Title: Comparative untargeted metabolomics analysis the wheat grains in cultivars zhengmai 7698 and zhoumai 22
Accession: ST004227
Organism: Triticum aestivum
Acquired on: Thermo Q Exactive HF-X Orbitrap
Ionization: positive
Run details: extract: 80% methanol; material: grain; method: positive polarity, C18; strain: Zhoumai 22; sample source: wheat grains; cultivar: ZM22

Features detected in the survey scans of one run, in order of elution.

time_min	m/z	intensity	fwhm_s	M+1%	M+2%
11.74	116.976	7.7e6	6	-	-
11.74	521.698	7.0e6	15	-	-
11.74	152.008	6.8e6	11	-	-
11.74	844.534	5.8e6	17	-	-
11.74	395.367	4.3e6	8	-	-
11.74	221.564	4.3e6	22	-	-
11.75	533.196	8.5e6	12	62	-
11.75	380.895	6.9e6	16	-	-
11.75	780.485	6.9e6	18	-	-
11.75	594.705	5.2e6	7	56	-
11.76	116.991	1.4e7	11	-	-
11.76	649.501	1.1e7	9	41	-
11.76	563.172	5.1e6	16	61	-
11.76	139.025	4.8e6	21	-	-
11.76	250.975	4.2e6	22	-	-
11.76	430.707	3.9e6	12	-	-
11.77	529.727	8.3e6	12	51	-
11.78	149.019	2.1e7	10	-	-
11.78	149.046	6.1e6	15	-	-
11.79	116.990	1.6e7	2	-	-
11.79	230.890	1.1e7	15	-	-
11.79	432.722	9.3e6	15	46	-
11.79	433.344	7.8e6	8	35	-
11.79	116.963	5.7e6	7	-	-
11.79	490.806	4.6e6	11	-	-
11.79	456.217	3.9e6	14	-	-
11.80	491.220	2.6e7	13	17	-
11.80	464.748	2.4e7	11	40	-
11.80	521.196	1.4e7	15	23	-
11.80	280.927	1.2e7	16	-	-
11.80	295.946	5.0e6	14	-	-
11.80	263.920	4.8e6	15	-	-
11.80	411.362	4.4e6	9	-	-
11.80	544.199	4.1e6	14	52	-
11.81	392.874	6.3e6	11	-	-
11.81	116.975	6.1e6	4	-	-
11.81	149.030	4.6e6	12	-	-
11.82	148.997	1.1e7	4	-	-
11.82	149.027	8.0e6	8	-	-
11.82	116.996	5.9e6	4	-	-
